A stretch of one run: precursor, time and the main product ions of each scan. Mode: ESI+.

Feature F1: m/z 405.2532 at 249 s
387.2349 (1000), 245.1368 (397),
369.2244 (285), 217.1418 (236),
388.2400 (216), 227.1260 (184),
313.1972 (121), 125.0923 (101),
189.1096 (101), 171.0994 (93),
370.2338 (74), 165.0973 (68),
295.1949 (68), 286.1571 (63),
367.1897 (63), 294.2159 (60),
302.1029 (60), 125.0584 (58),
218.1451 (58), 198.0220 (55),
369.1696 (55), 231.1520 (52),
300.2604 (52), 307.1901 (52),
318.0732 (52), 327.1396 (52),
331.1976 (52), 345.1486 (52),
200.1330 (49), 246.1392 (49),
285.1743 (49), 101.0597 (47),
228.1320 (41), 403.2219 (36)

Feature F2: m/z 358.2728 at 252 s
340.2590 (1000), 163.0758 (490),
294.2469 (483), 341.2615 (253),
116.0694 (184), 185.0930 (177),
164.0760 (167), 156.1710 (156),
225.1969 (142), 105.0320 (139),
295.2536 (139), 342.2654 (104),
296.2661 (97), 297.2547 (97),
154.0806 (90), 224.0824 (90),
213.1566 (83), 109.0928 (76),
164.0974 (76), 281.9920 (76),
108.0756 (73), 125.0984 (73),
137.1290 (73), 182.1572 (73),
296.3083 (73), 356.2059 (73),
201.1559 (69), 223.9336 (69),
237.0840 (69), 249.1826 (69),
297.1577 (69), 200.1934 (66),
243.1313 (66), 246.0759 (66),
301.1534 (66), 337.2166 (66)

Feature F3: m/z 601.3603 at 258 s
283.1676 (1000), 107.0472 (502),
284.1698 (235), 147.0774 (140),
189.1277 (110), 190.1289 (72),
108.0521 (69), 285.1792 (64),
599.2822 (45), 265.1663 (42),
145.0607 (41), 365.1330 (38),
366.1365 (37), 139.1432 (35),
190.8696 (35), 282.1656 (35),
187.8002 (34), 449.2273 (34),
282.8707 (31), 337.1069 (31),
453.4468 (31), 599.7092 (31),
109.0617 (30), 182.1142 (30),
278.0959 (30), 299.0696 (30),
507.2350 (30), 235.1409 (28),
251.0498 (28), 261.1033 (28),
302.9882 (28), 329.2046 (28),
351.2364 (28), 375.1900 (28),
457.2014 (28), 542.1325 (28)

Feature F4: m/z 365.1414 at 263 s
363.2090 (1000), 249.0695 (692),
204.0742 (667), 217.1195 (615),
293.2134 (590), 197.0133 (564),
205.1165 (564), 231.1731 (538),
145.1038 (513), 328.1508 (513),
135.0277 (487), 347.1756 (487),
363.1715 (436)

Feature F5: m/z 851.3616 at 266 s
851.3549 (1000), 689.3333 (408),
457.2755 (293), 690.3354 (247),
435.1102 (159), 458.2840 (140),
417.0974 (128), 378.0743 (113),
418.0992 (111), 569.2834 (90),
619.3256 (90), 847.4107 (88),
203.0542 (86), 377.0692 (86),
185.0368 (84), 848.4049 (79),
273.0253 (77), 620.3391 (77),
691.3372 (73), 301.0486 (71),
717.3362 (69), 315.0669 (67),
650.0488 (67), 233.9564 (63),
436.1116 (63), 337.2389 (61),
349.9966 (56), 735.3383 (56),
463.1023 (54), 396.0806 (52),
552.1306 (52), 249.1290 (50),
846.4796 (50), 116.0873 (48),
209.1035 (48), 331.2336 (48)

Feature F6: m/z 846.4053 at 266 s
377.0716 (1000), 395.0815 (687),
846.4008 (687), 243.0487 (541),
689.3328 (364), 558.1263 (318),
396.0883 (293), 435.1113 (293),
255.2322 (278), 127.0356 (263),
539.1187 (252), 557.1343 (237),
457.2732 (212), 717.3301 (212),
315.0730 (187), 109.0271 (182),
808.0005 (182), 237.2221 (167),
267.1128 (151), 148.1128 (146),
199.1257 (146), 261.0609 (146),
378.0702 (146), 529.2846 (136),
115.0379 (131), 209.0345 (131),
803.1733 (126), 303.1265 (121),
126.9575 (116), 135.0286 (116),
204.0940 (111), 215.0532 (111),
253.0607 (111), 273.0594 (111),
194.0524 (106), 451.9618 (106)

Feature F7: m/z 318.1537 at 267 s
200.0428 (1000), 283.1079 (822),
302.2703 (622), 137.0125 (578),
191.0343 (556), 284.1090 (556),
303.2347 (556), 109.0990 (533),
131.0218 (533), 143.0015 (533),
237.0288 (533), 259.1248 (533),
119.0145 (511), 124.0066 (511),
204.0031 (511), 221.0184 (511),
149.0240 (489), 201.0062 (489),
107.0857 (444), 149.0604 (444),
158.9980 (444), 163.0192 (444),
204.9954 (444), 290.1189 (444),
124.9916 (422), 125.0938 (422),
143.1061 (422), 272.1140 (422),
274.9681 (422), 279.0344 (422),
296.2191 (422), 301.1394 (422),
299.0669 (400), 303.2688 (400),
261.0254 (333)

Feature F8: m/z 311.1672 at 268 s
311.1638 (1000), 278.2408 (157),
309.1972 (107), 155.1052 (104),
247.1667 (101), 277.2122 (83),
251.0721 (72), 125.0916 (67),
165.1274 (64), 115.0763 (61),
175.0340 (61), 234.1449 (61),
249.2325 (61), 292.1882 (61),
109.0969 (59), 129.0968 (59),
161.0906 (59), 193.1533 (56),
215.1931 (56), 217.1926 (56),
249.1926 (56), 270.0027 (56),
291.2020 (56), 296.2498 (56),
309.1712 (56), 123.0454 (53),
151.1112 (53), 200.2016 (53),
203.1039 (53), 210.1570 (53),
267.1030 (53), 271.2553 (53),
147.1224 (51), 177.1658 (51),
251.2012 (51), 275.1920 (51)

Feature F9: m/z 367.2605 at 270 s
367.2557 (1000), 365.1343 (938),
109.0990 (48), 211.1295 (45),
230.1012 (43), 257.1891 (43),
309.1235 (43), 183.1082 (41),
325.9180 (41), 337.1725 (41),
141.0964 (39), 165.9720 (39),
226.2217 (39), 95.0487 (37),
206.1214 (37), 221.1545 (37),
303.8366 (37), 335.2259 (37),
351.0649 (37), 350.2682 (35),
360.2735 (35)

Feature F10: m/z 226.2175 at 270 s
226.2145 (1000), 139.1126 (145),
207.1405 (103), 210.1657 (87),
193.1562 (68), 216.1275 (68),
127.0023 (64), 110.1022 (61),
139.0775 (61), 149.0604 (61),
153.0896 (61), 186.9565 (61),
163.9374 (48)

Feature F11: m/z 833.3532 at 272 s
689.3361 (1000), 457.2768 (526),
203.0505 (418), 435.1084 (363),
233.0323 (304), 619.3337 (274),
458.2778 (230), 417.1012 (200),
690.3384 (200), 504.1019 (174),
127.0405 (163), 569.2948 (148),
345.2727 (137), 691.3558 (137),
255.1367 (130), 377.0667 (126),
436.1095 (126), 360.0668 (122),
539.1160 (115), 601.3048 (115),
243.0432 (111), 542.1279 (111),
620.3284 (104), 717.3284 (104),
407.1172 (96), 540.1327 (96),
580.1526 (96), 235.0342 (93),
355.2496 (89), 170.9965 (85),
277.2015 (85), 345.3554 (85),
459.2851 (85), 201.0071 (81),
311.1894 (81), 528.2836 (81)

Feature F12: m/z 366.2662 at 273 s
366.2631 (1000), 348.2521 (350),
145.0966 (309), 153.0507 (289),
170.0800 (278), 309.0956 (278),
165.9977 (258), 252.0940 (258),
212.1245 (237), 244.0746 (237),
324.3336 (237), 347.1748 (237),
176.0166 (227), 276.2225 (227),
141.1154 (216), 173.1324 (216),
195.1091 (216), 137.0963 (196),
153.1269 (196), 158.0844 (196),
229.1553 (196), 239.0810 (196)

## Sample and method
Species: Homo sapiens
Instrument: maXis
Study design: Skin swabs from two human subjects were collected over a grid of body sites and time points to map molecules across the skin surface. Beauty products, chemical standards, cosmetic ingredients, human cells and microbe extracts were run as references for molecular networking.
Material: skin swab
Study: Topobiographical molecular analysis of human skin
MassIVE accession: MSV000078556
